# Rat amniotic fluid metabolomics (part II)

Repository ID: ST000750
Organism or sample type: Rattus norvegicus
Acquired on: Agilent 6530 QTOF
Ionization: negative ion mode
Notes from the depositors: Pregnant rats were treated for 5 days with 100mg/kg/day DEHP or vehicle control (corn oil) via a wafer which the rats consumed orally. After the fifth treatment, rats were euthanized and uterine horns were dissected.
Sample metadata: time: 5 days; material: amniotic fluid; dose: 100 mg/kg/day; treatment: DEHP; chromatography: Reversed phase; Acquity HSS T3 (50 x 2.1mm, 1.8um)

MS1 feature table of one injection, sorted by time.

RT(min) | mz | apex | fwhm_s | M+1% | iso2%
15.55 | 265.852 | 1.5e3 | 34 | - | -
15.55 | 178.974 | 1.5e3 | 12 | - | -
15.55 | 235.925 | 1.2e3 | 23 | - | -
15.55 | 154.974 | 9.4e2 | 4 | - | -
15.55 | 249.113 | 2.1e3 | 6 | 20 | -
15.56 | 230.955 | 9.4e2 | 5 | - | -
15.56 | 221.842 | 9.3e2 | 4 | - | -
15.57 | 205.840 | 1.8e3 | 69 | - | -
15.58 | 61.989 | 9.5e2 | 5 | - | -
15.59 | 363.181 | 8.6e2 | 5 | - | -
15.64 | 178.973 | 1.5e3 | 8 | - | -
15.65 | 316.945 | 9.5e2 | 3 | - | -
15.65 | 239.906 | 8.9e2 | 5 | - | -
15.67 | 313.119 | 4.0e3 | 5 | 23 | -
15.70 | 191.107 | 9.2e2 | 8 | - | -
15.71 | 178.970 | 1.3e3 | 8 | - | -
15.72 | 514.284 | 3.3e3 | 12 | 39 | -
15.73 | 146.939 | 1.3e3 | 7 | - | -
15.74 | 173.926 | 9.7e2 | 39 | - | -
15.74 | 187.133 | 8.6e2 | 21 | - | -
15.75 | 224.062 | 1.2e3 | 18 | - | -
15.76 | 232.915 | 1.9e3 | 84 | - | -
15.77 | 131.946 | 1.0e3 | 56 | - | -
15.78 | 267.847 | 1.2e3 | 27 | - | -
15.79 | 187.874 | 8.8e2 | 19 | - | -
15.80 | 233.861 | 9.8e2 | 33 | - | -
15.81 | 391.071 | 1.8e3 | 5 | - | -
15.81 | 397.088 | 1.4e3 | 6 | 23 | -
15.81 | 459.058 | 1.1e3 | 5 | - | -
15.83 | 265.852 | 1.6e3 | 21 | - | -
15.84 | 221.843 | 1.3e3 | 33 | - | -
15.84 | 170.870 | 1.1e3 | 23 | - | -
15.85 | 310.163 | 2.4e3 | 5 | - | -
15.86 | 278.152 | 1.5e3 | 6 | - | -
15.86 | 187.872 | 8.8e2 | 4 | - | -
15.87 | 162.839 | 1.7e3 | 82 | - | -
15.88 | 512.269 | 1.8e3 | 11 | 40 | -
15.88 | 134.870 | 1.8e3 | 7 | - | -
15.89 | 331.155 | 3.8e3 | 5 | 22 | -
15.89 | 293.139 | 1.9e3 | 5 | - | -
15.93 | 92.928 | 1.3e3 | 18 | - | -
15.95 | 178.973 | 1.4e3 | 10 | - | -
15.98 | 129.973 | 9.6e2 | 15 | - | -
15.99 | 201.149 | 1.1e3 | 15 | - | -
15.99 | 223.133 | 1.0e3 | 6 | - | -
15.99 | 281.865 | 9.1e2 | 9 | - | -
16.00 | 178.969 | 1.5e3 | 8 | - | -
16.05 | 316.947 | 8.7e2 | 43 | - | -
16.05 | 235.925 | 1.4e3 | 33 | - | -
16.06 | 134.870 | 1.7e3 | 6 | - | -
16.06 | 225.064 | 8.5e2 | 6 | - | -
16.07 | 178.971 | 1.5e3 | 28 | - | -
16.12 | 201.889 | 1.2e3 | 15 | - | -
16.13 | 215.869 | 1.9e3 | 170 | - | -
16.15 | 190.928 | 2.2e3 | 448 | - | -
16.15 | 170.870 | 1.1e3 | 55 | - | -
16.15 | 230.955 | 1.2e3 | 66 | - | -
16.16 | 255.822 | 1.7e3 | 154 | - | -
16.17 | 290.197 | 1.4e3 | 6 | - | -
16.17 | 280.167 | 1.1e3 | 6 | - | -
16.17 | 187.875 | 8.9e2 | 14 | - | -
16.18 | 304.213 | 3.7e3 | 6 | - | -
16.18 | 265.851 | 1.6e3 | 71 | - | -
16.18 | 217.866 | 1.2e3 | 12 | - | -
16.20 | 269.840 | 9.3e2 | 12 | - | -
16.20 | 203.885 | 9.0e2 | 14 | - | -
16.20 | 215.870 | 1.7e3 | 4 | - | -
16.20 | 131.945 | 9.0e2 | 10 | - | -
16.20 | 281.865 | 8.6e2 | 6 | - | -
16.21 | 136.862 | 9.4e2 | 9 | - | -
16.23 | 267.160 | 1.5e3 | 8 | - | -
16.24 | 146.938 | 1.2e3 | 6 | - | -
16.28 | 239.903 | 1.1e3 | 40 | - | -
16.29 | 440.887 | 1.1e3 | 33 | - | -
16.29 | 240.918 | 8.5e2 | 6 | - | -
16.30 | 267.157 | 8.8e2 | 3 | - | -
16.31 | 279.866 | 1.1e3 | 100 | - | -
16.34 | 231.931 | 9.1e2 | 11 | - | -
16.35 | 257.819 | 1.7e3 | 120 | - | -
16.36 | 267.115 | 2.2e3 | 6 | - | -
16.36 | 170.943 | 1.0e3 | 21 | - | -
16.40 | 146.935 | 1.3e3 | 22 | - | -
16.40 | 238.933 | 9.3e2 | 6 | - | -
16.42 | 207.931 | 1.6e3 | 104 | - | -
16.43 | 463.200 | 8.7e2 | 4 | - | -
16.44 | 201.147 | 9.4e2 | 5 | - | -
16.45 | 233.860 | 9.5e2 | 5 | - | -
16.45 | 378.917 | 1.7e3 | 267 | - | -
16.46 | 267.846 | 1.3e3 | 11 | - | -
16.46 | 211.915 | 8.7e2 | 6 | - | -
16.49 | 221.843 | 1.1e3 | 23 | - | -
16.49 | 239.903 | 9.9e2 | 48 | - | -
16.51 | 300.903 | 1.2e3 | 33 | - | -
16.52 | 233.862 | 1.0e3 | 4 | - | -
16.53 | 207.838 | 1.5e3 | 7 | - | -
16.53 | 215.030 | 8.7e2 | 7 | - | -
16.55 | 244.972 | 9.6e2 | 7 | - | -
16.56 | 178.973 | 1.4e3 | 18 | - | -
16.60 | 267.115 | 3.7e3 | 4 | 23 | -
16.60 | 229.145 | 9.4e2 | 7 | - | -
16.60 | 229.874 | 8.7e2 | 8 | - | -
16.64 | 235.926 | 1.2e3 | 4 | - | -
16.65 | 281.863 | 9.8e2 | 37 | - | -
16.65 | 209.834 | 9.0e2 | 29 | - | -
16.67 | 146.938 | 1.5e3 | 12 | - | -
16.67 | 267.847 | 1.0e3 | 4 | - | -
16.67 | 279.614 | 8.8e2 | 5 | - | -
16.68 | 154.975 | 1.0e3 | 9 | - | -
16.69 | 224.061 | 1.3e3 | 40 | - | -
16.70 | 155.001 | 8.8e2 | 5 | - | -
16.76 | 233.863 | 1.5e3 | 33 | - | -
16.76 | 131.945 | 1.2e3 | 38 | - | -
16.79 | 136.861 | 8.9e2 | 8 | - | -
16.83 | 234.912 | 9.3e2 | 15 | - | -
16.84 | 207.836 | 1.9e3 | 127 | - | -
16.85 | 207.932 | 1.5e3 | 25 | - | -
16.85 | 447.216 | 1.0e3 | 5 | - | -
16.87 | 372.901 | 1.6e3 | 178 | - | -
16.87 | 178.974 | 1.2e3 | 6 | - | -
16.89 | 217.868 | 1.1e3 | 8 | - | -
16.89 | 316.947 | 9.8e2 | 50 | - | -
16.91 | 235.924 | 1.2e3 | 100 | - | -
16.91 | 201.889 | 1.2e3 | 73 | - | -
16.92 | 300.902 | 1.2e3 | 9 | - | -
16.94 | 224.060 | 9.6e2 | 3 | - | -
16.95 | 257.821 | 1.4e3 | 5 | - | -
16.95 | 146.935 | 1.2e3 | 19 | - | -
16.95 | 172.868 | 8.7e2 | 57 | - | -
16.95 | 235.855 | 8.6e2 | 4 | - | -
16.96 | 239.129 | 2.1e3 | 4 | - | -
16.97 | 232.915 | 2.0e3 | 62 | - | -
16.97 | 154.993 | 8.7e2 | 5 | - | -
16.98 | 238.931 | 1.1e3 | 59 | - | -
16.99 | 201.150 | 1.6e3 | 9 | - | -
17.00 | 294.885 | 8.8e2 | 7 | - | -
17.01 | 146.939 | 9.7e2 | 4 | - | -
17.03 | 217.865 | 1.2e3 | 43 | - | -
17.06 | 187.874 | 8.6e2 | 49 | - | -
17.07 | 207.930 | 1.4e3 | 11 | - | -
17.07 | 368.890 | 8.9e2 | 63 | - | -
17.08 | 295.110 | 1.5e3 | 4 | - | -
17.09 | 215.164 | 1.2e3 | 21 | - | -
17.10 | 170.943 | 9.6e2 | 42 | - | -
17.12 | 119.945 | 9.8e2 | 15 | - | -
17.14 | 178.972 | 1.2e3 | 7 | - | -
17.15 | 234.911 | 9.2e2 | 13 | - | -
17.16 | 238.076 | 1.1e3 | 10 | - | -
17.16 | 178.967 | 1.1e3 | 7 | - | -
17.19 | 269.840 | 1.0e3 | 47 | - | -
17.19 | 280.621 | 9.6e2 | 33 | - | -
17.20 | 429.124 | 1.0e3 | 5 | - | -
17.21 | 347.187 | 1.7e3 | 5 | 26 | -
17.21 | 255.080 | 2.5e3 | 5 | - | -
17.23 | 225.065 | 8.5e2 | 7 | - | -
17.27 | 224.062 | 1.5e3 | 30 | - | -
17.28 | 207.838 | 1.9e3 | 4 | - | -
17.28 | 281.863 | 1.0e3 | 32 | - | -
17.31 | 136.892 | 8.7e2 | 10 | - | -
17.31 | 221.946 | 3.6e3 | 444 | - | -
17.31 | 294.884 | 1.0e3 | 33 | - | -
17.33 | 377.158 | 2.0e3 | 5 | - | -
17.33 | 257.819 | 1.6e3 | 52 | - | -
17.34 | 420.251 | 2.8e3 | 5 | 33 | -
17.35 | 410.221 | 1.2e3 | 5 | - | -
17.36 | 221.843 | 1.3e3 | 85 | - | -
17.36 | 238.933 | 1.0e3 | 6 | - | -
17.36 | 446.904 | 8.6e2 | 29 | - | -
17.37 | 503.161 | 8.9e2 | 6 | - | -
17.38 | 194.081 | 1.5e3 | 4 | - | -
17.38 | 513.188 | 9.2e2 | 5 | - | -
17.39 | 152.979 | 1.4e3 | 133 | - | -
17.40 | 146.937 | 1.2e3 | 38 | - | -
17.40 | 224.065 | 1.2e3 | 3 | - | -
17.41 | 233.862 | 1.3e3 | 27 | - | -
17.42 | 440.887 | 1.0e3 | 55 | - | -
17.43 | 361.164 | 1.9e3 | 5 | 27 | -
17.43 | 329.152 | 1.0e3 | 4 | - | -
17.43 | 170.943 | 9.2e2 | 85 | - | -
17.45 | 207.932 | 1.7e3 | 34 | - | -
17.46 | 134.865 | 2.1e3 | 135 | - | -
17.46 | 134.891 | 1.7e3 | 127 | - | -
17.47 | 178.969 | 1.3e3 | 17 | - | -
17.47 | 239.904 | 9.8e2 | 20 | - | -
17.48 | 267.848 | 1.3e3 | 99 | - | -
17.48 | 176.958 | 9.5e2 | 8 | - | -
17.51 | 300.902 | 1.2e3 | 46 | - | -
17.51 | 129.974 | 1.0e3 | 20 | - | -
17.51 | 215.166 | 1.2e3 | 10 | - | -
17.52 | 439.153 | 2.1e3 | 4 | 30 | 45
17.52 | 431.121 | 1.5e3 | 4 | - | -
17.53 | 429.125 | 1.9e3 | 5 | - | -
17.53 | 440.891 | 1.0e3 | 10 | - | -
17.53 | 187.873 | 9.9e2 | 23 | - | -
17.54 | 541.338 | 1.5e3 | 6 | 38 | -
17.55 | 531.309 | 1.1e3 | 5 | - | -
17.57 | 215.163 | 1.2e3 | 6 | - | -
17.60 | 232.915 | 2.0e3 | 57 | - | -
17.60 | 217.867 | 1.0e3 | 5 | - | -
17.60 | 238.078 | 1.0e3 | 7 | - | -
17.61 | 175.959 | 1.3e3 | 75 | - | -
